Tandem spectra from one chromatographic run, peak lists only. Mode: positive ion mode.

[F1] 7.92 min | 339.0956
Very strong, over 50% at m/z 177.0554.
Strong, 15 to 50% at m/z 145.0323	178.0595.
Medium, 4 to 15% at m/z 81.0301	82.0338	83.0857	85.0669	99.0416	105.0693	109.0309	109.1022	133.0985	137.0660	143.0835	145.0837	147.0702	165.0918	187.1411	246.1926	287.2066.

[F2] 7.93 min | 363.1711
Very strong, over 50% at m/z 121.0663	147.0829.
Strong, 15 to 50% at m/z 119.0860	135.0784	145.1044	159.0788	159.1169	161.0973	173.0990	177.0927	185.0972	187.1138	189.1299	200.1186	215.1062	281.1548	299.1623	309.1517.
Medium, 4 to 15% at m/z 81.0690	131.0921	233.1196	253.1612.

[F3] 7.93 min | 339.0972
Very strong, over 50% at m/z 177.0554.
Strong, 15 to 50% at m/z 145.0289.
Medium, 4 to 15% at m/z 69.0331	85.0302	93.0669	95.0871	97.0268	109.1000	123.0737	131.0854	151.1102	175.1130	178.0594	229.2252	247.1978	259.1893	264.1956	273.1810	277.1609	321.0890.

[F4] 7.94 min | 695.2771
Very strong, over 50% at m/z 167.0344	177.0557	291.0884.
Strong, 15 to 50% at m/z 97.0288	207.1362	309.0990.
Medium, 4 to 15% at m/z 168.0377	178.0572	225.1498	245.0806	273.0796	292.0941	310.1010	339.1095.
Weak, up to 4% at m/z 98.0340	145.0284	178.0891	179.0654	207.0619	208.1404	246.0937	263.1209.

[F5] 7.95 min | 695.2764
Very strong, over 50% at m/z 167.0351	177.0566	291.0865.
Strong, 15 to 50% at m/z 97.0287	207.1388	309.0975.
Medium, 4 to 15% at m/z 168.0391	178.0579	245.0818	273.0731	292.0880	310.1263.
Weak, up to 4% at m/z 208.1457	225.1490	293.0916	339.1180.

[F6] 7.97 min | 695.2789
Very strong, over 50% at m/z 167.0354	177.0555	291.0874.
Strong, 15 to 50% at m/z 97.0297	207.1366	292.0912	309.1020.
Medium, 4 to 15% at m/z 168.0386	178.0578	245.0798	273.0757	310.1020.
Weak, up to 4% at m/z 189.1226	207.0710	208.1433	217.0823	225.1492	231.0844	293.0887	339.1097.

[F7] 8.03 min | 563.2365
Very strong, over 50% at m/z 177.0564.
Strong, 15 to 50% at m/z 339.1060.
Medium, 4 to 15% at m/z 109.0722	157.0774	178.0544	189.1456	195.0516	321.1036	339.1456.

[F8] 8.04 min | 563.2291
Very strong, over 50% at m/z 177.0558.
Medium, 4 to 15% at m/z 81.0314	145.0666	149.0930	178.0592	207.1438	321.0905	339.1123	340.1118	362.8886.
Weak, up to 4% at m/z 147.1258	195.0546	328.6841	363.1444	491.3129	530.2591.

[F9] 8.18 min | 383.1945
Very strong, over 50% at m/z 259.1702	273.1897	301.1809	319.1931.
Strong, 15 to 50% at m/z 203.1047	213.1726	215.1419	231.1756	241.1565	255.1728	260.1673	283.1680	283.2143	302.1839	303.1592	329.1790	329.2297.
Medium, 4 to 15% at m/z 131.0860	177.0916	274.1906	320.1966	347.1774.

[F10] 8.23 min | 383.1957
Very strong, over 50% at m/z 259.1709	273.1876	301.1832	319.1928.
Strong, 15 to 50% at m/z 213.1583	215.1437	231.1761	241.1555	255.1747	257.1540	261.1465	274.1875	283.1715	302.1931	303.1608	320.1959	329.1770	331.1834	347.1861.
Medium, 4 to 15% at m/z 205.1179	227.1880	243.1459.

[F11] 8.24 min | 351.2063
Very strong, over 50% at m/z 147.0815.
Strong, 15 to 50% at m/z 121.0657	133.0689.
Medium, 4 to 15% at m/z 93.0713	105.0711	107.0833	119.0884	127.1142	131.0874	135.0765	145.0669	153.1245	161.1282	173.1316	179.1401	181.1212	193.1223	197.1490	201.1274	213.1618	269.1925	288.1997.

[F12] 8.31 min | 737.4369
Very strong, over 50% at m/z 351.2163.
Strong, 15 to 50% at m/z 352.2207	369.2250	370.2335.
Medium, 4 to 15% at m/z 333.2206	349.2071.
Weak, up to 4% at m/z 219.1270	371.2552	609.7580.

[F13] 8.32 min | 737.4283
Very strong, over 50% at m/z 351.2151	369.2271.
Strong, 15 to 50% at m/z 352.2183	370.2215.
Medium, 4 to 15% at m/z 121.0620	177.0519	315.2072	333.2078	339.1459	347.1718	351.1111	354.2389	518.5556.

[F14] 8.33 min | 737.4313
Very strong, over 50% at m/z 351.2136	369.2338.
Strong, 15 to 50% at m/z 352.2170	370.2325.
Medium, 4 to 15% at m/z 177.0548	235.1189	311.1397	333.2077	401.2359	558.2803.

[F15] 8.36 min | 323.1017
Very strong, over 50% at m/z 177.0557.
Strong, 15 to 50% at m/z 145.0279.
Medium, 4 to 15% at m/z 146.0316	178.0578.
Weak, up to 4% at m/z 111.0435	117.0340	149.0599	163.0370	191.0939	225.1193.

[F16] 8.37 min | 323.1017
Very strong, over 50% at m/z 177.0556.
Strong, 15 to 50% at m/z 145.0289.
Medium, 4 to 15% at m/z 178.0609.
Weak, up to 4% at m/z 83.0489	117.0349	137.0587	149.0588.

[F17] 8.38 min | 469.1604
Very strong, over 50% at m/z 177.0566.
Strong, 15 to 50% at m/z 71.0494	178.0599.
Medium, 4 to 15% at m/z 85.0260	129.0523	137.0642	145.0280	231.0652	305.0991.
Weak, up to 4% at m/z 182.1193	203.2359.

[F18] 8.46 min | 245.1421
Very strong, over 50% at m/z 131.0868.
Medium, 4 to 15% at m/z 81.0700	85.0657	91.0542	105.0704	116.0579	132.0913.

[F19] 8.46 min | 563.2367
Very strong, over 50% at m/z 177.0558.
Strong, 15 to 50% at m/z 339.1066.
Medium, 4 to 15% at m/z 178.0578.
Weak, up to 4% at m/z 145.0305	189.1278	195.0683	321.1047	340.1069.

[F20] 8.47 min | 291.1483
Very strong, over 50% at m/z 131.0869.
Medium, 4 to 15% at m/z 85.0672	91.0553	93.0683	105.0688	121.0633	127.0730	132.0922.
Weak, up to 4% at m/z 107.0842	116.0645	119.0879	121.0935	143.0855	161.1028	187.1096	199.1435	227.1450.

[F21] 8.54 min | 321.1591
Very strong, over 50% at m/z 177.0554.
Strong, 15 to 50% at m/z 99.0445	145.0318	147.0789.
Medium, 4 to 15% at m/z 105.0684	107.0847	109.0631	119.0836	121.0691	133.1010	135.0776	137.0998	145.1022	148.0840	157.1082	171.0939	178.0684	189.1407	213.1344	247.1591	257.1540.
Weak, up to 4% at m/z 85.0287.

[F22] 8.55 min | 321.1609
Very strong, over 50% at m/z 177.0543.
Strong, 15 to 50% at m/z 145.0289	147.0801.
Medium, 4 to 15% at m/z 67.0565	85.0604	93.0840	95.0860	99.0455	110.0779	117.0650	119.0833	121.0649	131.0847	137.0809	145.1025	146.0367	148.0847	149.0792	173.0953	178.0554	233.1576	257.1552.

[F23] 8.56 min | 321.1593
Very strong, over 50% at m/z 177.0556.
Strong, 15 to 50% at m/z 145.0287	147.0805.
Medium, 4 to 15% at m/z 99.0440	109.0671	109.0985	117.0314	123.1086	129.0651	159.1041	178.0559	231.1418	257.1625.
Weak, up to 4% at m/z 77.0427	81.0714	85.0632	121.0667	123.0840	167.0965	202.0856	231.0589	244.1402.

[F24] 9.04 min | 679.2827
Very strong, over 50% at m/z 167.0339	177.0558	291.0873.
Strong, 15 to 50% at m/z 97.0283	292.0932	309.0973.
Medium, 4 to 15% at m/z 133.0998	149.1294	168.0371	178.0609	191.1419	209.1557	245.0888	273.0777	310.1032	339.1115.
Weak, up to 4% at m/z 137.0969	145.0265	288.1768	317.2187	337.2602	664.8118.

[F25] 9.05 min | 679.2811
Very strong, over 50% at m/z 167.0345	177.0556	291.0847.
Strong, 15 to 50% at m/z 97.0277	292.0917	309.0986.
Medium, 4 to 15% at m/z 133.1043	137.0975	168.0383	178.0605	191.1446	209.1548	245.0836	273.0724	287.1614	293.0930	309.1716	310.1010	339.1102.
Weak, up to 4% at m/z 207.0604	340.1245	499.2450.

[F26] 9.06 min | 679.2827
Very strong, over 50% at m/z 167.0337	177.0549	291.0877.
Strong, 15 to 50% at m/z 97.0287	191.1449	309.1014.
Medium, 4 to 15% at m/z 133.1036	168.0373	178.0590	209.1558	245.0827	273.0775	292.0912	310.0990	339.1045.
Weak, up to 4% at m/z 137.0943	137.1266	210.1590	247.0872	328.2282	340.0917	529.2311.

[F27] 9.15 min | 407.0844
Very strong, over 50% at m/z 377.0531	392.0763.
Strong, 15 to 50% at m/z 153.0157	319.0863	349.0466	357.0709	359.0257	361.0627	362.0527	374.0647	375.0555.

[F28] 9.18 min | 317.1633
Very strong, over 50% at m/z 121.0657	147.0810.
Strong, 15 to 50% at m/z 93.0711	119.0840	145.1022	187.1110.
Medium, 4 to 15% at m/z 91.0583	95.0876	105.0692	109.0943	122.0686	133.0989	135.0834	137.0952	148.0829	159.1144	161.0939	197.1318	213.1256	235.1496	253.1584	271.1772.

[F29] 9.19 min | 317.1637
Very strong, over 50% at m/z 121.0658	147.0808.
Strong, 15 to 50% at m/z 93.0707	131.0838.
Medium, 4 to 15% at m/z 71.0486	91.0556	94.0720	95.0837	97.0637	119.0805	122.0673	123.0848	135.0797	137.0962	145.0997	159.1185	185.0935	185.1288	187.1139	197.1356	213.1277	271.1796.

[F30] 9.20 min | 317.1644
Very strong, over 50% at m/z 121.0649	147.0798.
Strong, 15 to 50% at m/z 93.0704	131.0863	187.1133.
Medium, 4 to 15% at m/z 69.0652	95.0852	105.0709	119.0852	135.0815	137.1038	145.1049	148.0834	153.1239	159.1125	171.1151	177.0944	185.0992	185.1299	195.1197	213.1303	271.1743.

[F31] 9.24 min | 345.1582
Very strong, over 50% at m/z 121.0650.
Strong, 15 to 50% at m/z 122.0688	147.0811.
Medium, 4 to 15% at m/z 91.0550	93.0732	95.0898	107.0844	109.0623	109.1047	119.0900	145.1011	157.0997	159.1155	161.0967	171.1158	183.1141	184.1193	185.0944	187.1135	257.1842	281.1544	299.1630.

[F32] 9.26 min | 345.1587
Very strong, over 50% at m/z 121.0649.
Strong, 15 to 50% at m/z 122.0688	147.0825	299.1653.
Medium, 4 to 15% at m/z 81.0707	91.0556	93.0702	95.0832	109.1037	119.0868	135.0811	145.1028	148.0829	159.1130	171.1217	173.0959	189.1249	191.1149	201.1381	263.1523	281.1509	283.1674.

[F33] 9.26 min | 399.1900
Very strong, over 50% at m/z 275.1624	285.1487	303.1583.
Strong, 15 to 50% at m/z 215.1411	233.1545	243.1494	247.1661	257.1543	258.1536	286.1469	304.1653	317.1764	335.1857.
Medium, 4 to 15% at m/z 229.1633	259.1626	261.1491	289.1768	293.1784	318.1778	329.2315	349.1636	363.1833.

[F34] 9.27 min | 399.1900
Very strong, over 50% at m/z 275.1629	303.1597.
Strong, 15 to 50% at m/z 257.1581	261.1472	285.1502	289.1794	304.1624	317.1772.
Medium, 4 to 15% at m/z 187.1453	215.1420	229.1632	233.1554	243.1392	247.1747	258.1581	276.1642	286.1537	291.1656	293.1779	318.1750	331.1529	335.1885.

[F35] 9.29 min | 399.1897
Very strong, over 50% at m/z 285.1485	303.1600.
Strong, 15 to 50% at m/z 215.1452	247.1736	257.1566	261.1497	275.1625	289.1802	304.1615	317.1739	335.1830.
Medium, 4 to 15% at m/z 207.0684	229.1609	233.1538	243.1402	258.1556	276.1636	286.1520	293.1854	331.1551	349.1633	363.1800.

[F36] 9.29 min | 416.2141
Very strong, over 50% at m/z 303.1594	317.1705.
Strong, 15 to 50% at m/z 257.1563	275.1688	285.1482	304.1664	331.1505	335.1832	363.1824	381.1922.
Medium, 4 to 15% at m/z 187.1445	215.1398	233.1565	289.1786	293.1758	304.2191	318.1774	321.1780	336.1964	349.1612	364.1992	382.1833.

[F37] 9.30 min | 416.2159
Very strong, over 50% at m/z 303.1599.
Strong, 15 to 50% at m/z 275.1646	285.1474	289.1792	304.1669	317.1714	335.1872	363.1824	381.1917.
Medium, 4 to 15% at m/z 215.1557	257.1505	259.1721	261.1534	276.1669	286.1471	293.1706	321.1716	331.1612	336.1862	349.1636	364.1967	382.1972.

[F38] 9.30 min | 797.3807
Very strong, over 50% at m/z 381.1909.
Strong, 15 to 50% at m/z 382.1913	399.2033.
Medium, 4 to 15% at m/z 335.1815	363.1873	400.2035.
Weak, up to 4% at m/z 364.1794	383.2021.

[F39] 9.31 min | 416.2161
Very strong, over 50% at m/z 303.1584.
Strong, 15 to 50% at m/z 257.1563	275.1645	285.1470	304.1647	317.1782	335.1817	363.1796	381.1947.
Medium, 4 to 15% at m/z 229.1556	247.1689	261.1519	289.1811	293.1783	318.1789	321.1695	331.1481	335.2662	336.1934	349.1659	364.1841	382.1931.

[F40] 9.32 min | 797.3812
Very strong, over 50% at m/z 381.1931.
Strong, 15 to 50% at m/z 399.2011.
Medium, 4 to 15% at m/z 363.1793	363.2165	382.1894	400.2045.
Weak, up to 4% at m/z 304.1762	335.1896	364.1838	383.1882.

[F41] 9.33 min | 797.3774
Very strong, over 50% at m/z 381.1909.
Strong, 15 to 50% at m/z 382.1962	399.2027.
Medium, 4 to 15% at m/z 363.1893	383.1839	400.2012.
Weak, up to 4% at m/z 283.2284	335.1882	336.1851	364.1862.

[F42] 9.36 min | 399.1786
Very strong, over 50% at m/z 275.1659	303.1619.
Strong, 15 to 50% at m/z 215.1460	243.1357	257.1556	285.1502	289.1779	304.1644	317.1743	335.1814.
Medium, 4 to 15% at m/z 247.1702	259.1328	261.1510	276.1690	286.1522	291.1985	293.1763	313.1410	318.1764	321.1727	331.1470	363.1830.

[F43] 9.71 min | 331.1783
Very strong, over 50% at m/z 105.0698	131.0862	149.0939.
Strong, 15 to 50% at m/z 81.0687	91.0564	93.0708	95.0847	107.0861	109.1002	119.0915	121.0676	121.1025	133.1017	145.1037	157.1002	171.1128	185.1350	316.0570.
Medium, 4 to 15% at m/z 143.0861	150.1001	151.1132	298.0607.

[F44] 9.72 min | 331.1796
Very strong, over 50% at m/z 105.0710	131.0852	149.0981.
Strong, 15 to 50% at m/z 93.0709	95.0856	107.0873	119.0849	121.0644	121.1018	143.0883	145.1006	151.1106	157.0998	171.1166	199.1117	269.1950	316.0577.
Medium, 4 to 15% at m/z 117.0677	123.1177	139.1141	185.1317	277.1506.

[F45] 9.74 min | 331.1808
Very strong, over 50% at m/z 131.0860.
Strong, 15 to 50% at m/z 93.0707	105.0702	121.1014	149.0942	151.1122.
Medium, 4 to 15% at m/z 81.0724	95.0846	107.0846	119.0880	123.1208	133.1041	145.1027	149.1325	157.1035	159.1181	171.1168	199.1079	251.1746	269.1897	279.1792	316.0540.

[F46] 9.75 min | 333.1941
Very strong, over 50% at m/z 131.0865.
Strong, 15 to 50% at m/z 105.0705	119.0860	133.1012	145.1028	151.1127.
Medium, 4 to 15% at m/z 81.0693	91.0542	93.0702	95.0869	107.0849	109.1023	123.1159	132.0876	143.0868	157.1010	159.1170	171.1172	251.1778	269.1889	279.1751	297.1848.

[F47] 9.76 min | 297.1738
Very strong, over 50% at m/z 131.0865	151.1115.
Strong, 15 to 50% at m/z 81.0698	93.0709	105.0689	107.0842	123.1181	133.1004.
Medium, 4 to 15% at m/z 79.0543	91.0539	95.0527	97.0653	109.0990	119.0846	121.0671	121.1016	132.0906	152.1148	171.1178	184.1220	209.1325	261.1733.

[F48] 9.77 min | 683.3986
Very strong, over 50% at m/z 297.1840.
Strong, 15 to 50% at m/z 298.1864	315.1982	349.2052	619.3949	620.4086	647.3898	648.3976	665.4114	666.4094.
Medium, 4 to 15% at m/z 177.0519	251.1806	269.1902	287.2037	295.1651	301.2158	317.2101	331.1964	333.2037	601.3774	637.4060	647.4571.

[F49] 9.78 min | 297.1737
Very strong, over 50% at m/z 93.0706	131.0860	151.1121.
Strong, 15 to 50% at m/z 81.0710	105.0684	107.0856	109.1018	119.0851	123.1188	133.1032.
Medium, 4 to 15% at m/z 79.0538	91.0584	97.0613	109.0652	121.0639	121.1008	132.0904	143.0875	152.1137	171.1180	196.1246	199.1076.

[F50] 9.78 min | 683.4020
Very strong, over 50% at m/z 297.1844	619.4017	665.4046.
Strong, 15 to 50% at m/z 269.1901	287.2067	298.1900	315.1960	349.2021	620.4068	647.3889	648.3923	666.4025.
Medium, 4 to 15% at m/z 131.0862	251.1808	301.2175	303.2013	331.1897	583.3823	601.3795	629.3904	638.4065	683.4027.

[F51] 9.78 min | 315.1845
Very strong, over 50% at m/z 131.0869.
Strong, 15 to 50% at m/z 81.0699	93.0684	105.0708	109.1016	123.1162	133.1007	145.1028	151.1103	171.1162	185.1302.
Medium, 4 to 15% at m/z 83.0932	95.0886	119.0857	121.0649	143.0857	149.1310	159.0806	159.1177	169.0996	241.1936	251.1812.

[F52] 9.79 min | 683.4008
Very strong, over 50% at m/z 297.1849	619.4046.
Strong, 15 to 50% at m/z 269.1927	298.1872	303.2007	315.1944	317.2146	331.1854	349.1995	601.3995	620.3973	647.3928	665.4087	666.4044.
Medium, 4 to 15% at m/z 287.1966	301.2146	333.2076	350.2067	629.3943	637.4128	647.4558	648.4103.

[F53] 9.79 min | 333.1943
Very strong, over 50% at m/z 131.0866	151.1120.
Strong, 15 to 50% at m/z 105.0697	107.0864	145.1000	171.1174	269.1940.
Medium, 4 to 15% at m/z 81.0703	95.0859	109.1008	119.0862	123.1176	132.0893	133.1008	143.0863	152.1160	159.1155	187.1121	241.2028	251.1823	287.2096	297.1826.

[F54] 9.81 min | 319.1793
Very strong, over 50% at m/z 135.0445	165.1277.
Strong, 15 to 50% at m/z 81.0693	121.0651	123.1188	147.0830	147.1163	151.1145	163.0765	193.1255.
Medium, 4 to 15% at m/z 95.0870	105.0745	107.0857	109.1012	119.0916	131.0857	133.1006	136.0513	157.0977	175.1082	185.1013	199.1518.

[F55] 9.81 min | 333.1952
Very strong, over 50% at m/z 131.0862	151.1124.
Strong, 15 to 50% at m/z 95.0855	105.0713	121.0668	123.1149	145.1038	147.0821.
Medium, 4 to 15% at m/z 81.0685	93.0704	107.0856	109.0996	119.0843	132.0884	133.1024	149.1330	157.1036	171.1159	201.1287	251.1768	269.1896	297.1768.

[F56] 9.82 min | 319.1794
Very strong, over 50% at m/z 135.0439	165.1293.
Strong, 15 to 50% at m/z 81.0694	93.0682	95.0866	105.0691	119.0862	121.0668	123.1174	133.1031	147.1178	151.1111	163.0765	193.1245.
Medium, 4 to 15% at m/z 95.0501	107.0474	107.0859	121.0988	131.0853	161.0992	175.1140	283.1682.

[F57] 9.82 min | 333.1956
Very strong, over 50% at m/z 121.0646	131.0856.
Strong, 15 to 50% at m/z 81.0719	93.0700	95.0853	105.0707	107.0861	145.0993	147.0803	151.1128	159.1168	161.0987	171.1167.
Medium, 4 to 15% at m/z 121.0956	123.1173	132.0895	133.1052	135.1166	149.1320	241.1965	269.1900	297.1871.

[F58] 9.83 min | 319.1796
Very strong, over 50% at m/z 135.0445	165.1288.
Strong, 15 to 50% at m/z 81.0700	105.0692	121.0653	147.1169	151.1109	163.0751	175.1127	193.1223.
Medium, 4 to 15% at m/z 79.0535	93.0700	95.0865	107.0850	109.0999	119.0842	121.1058	123.1181	133.1005	136.0547	161.0945	203.1016.

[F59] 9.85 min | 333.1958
Very strong, over 50% at m/z 121.0656.
Strong, 15 to 50% at m/z 131.0861	147.0813.
Medium, 4 to 15% at m/z 81.0692	91.0522	93.0711	95.0500	95.0835	105.0693	107.0852	109.1024	122.0686	123.1172	133.1002	135.0798	145.0628	147.1165	151.1139	159.0800	161.0951	173.0962	201.1242.

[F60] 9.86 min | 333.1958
Very strong, over 50% at m/z 121.0659.
Strong, 15 to 50% at m/z 147.0827	161.0970.
Medium, 4 to 15% at m/z 81.0679	91.0556	93.0720	95.0884	105.0700	107.0869	119.0875	122.0689	131.0863	133.1033	135.0788	145.0670	145.1066	151.1158	159.1193	161.1308	173.0970	187.1132	269.1910.

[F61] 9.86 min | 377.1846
Very strong, over 50% at m/z 147.0828.
Strong, 15 to 50% at m/z 121.0668	281.1548.
Medium, 4 to 15% at m/z 81.0693	95.0870	115.0768	119.0881	121.0978	149.0930	161.0925	173.0954	187.1208	213.1277	215.1347	243.1757	255.1750	271.1670	273.1814	285.1719	299.1666	315.1992	333.2017.

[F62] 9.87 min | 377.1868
Very strong, over 50% at m/z 147.0802.
Strong, 15 to 50% at m/z 121.0650	271.1676.
Medium, 4 to 15% at m/z 107.0854	115.0740	119.0866	121.1009	133.1005	135.1187	145.1034	161.0945	173.0969	185.0942	187.1147	215.1405	235.1476	253.1600	255.1705	281.1539	283.1716	289.1823	309.1488.

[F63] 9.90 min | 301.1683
Very strong, over 50% at m/z 147.0814.
Strong, 15 to 50% at m/z 119.0845	121.0637.
Medium, 4 to 15% at m/z 69.0722	71.0500	81.0695	85.0596	93.0683	97.0658	105.0710	107.0862	121.0987	131.0832	133.0603	143.0870	145.1019	148.0848	157.1020	161.0969	173.0953	173.1248	197.1285.

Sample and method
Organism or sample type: Eremophila pungens
Instrument: micrOTOF-Q II
Preparation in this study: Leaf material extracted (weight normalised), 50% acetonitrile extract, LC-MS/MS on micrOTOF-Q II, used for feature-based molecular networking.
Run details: material: leaf extract; phylogenetic clade: h12; setting: eremean
Title: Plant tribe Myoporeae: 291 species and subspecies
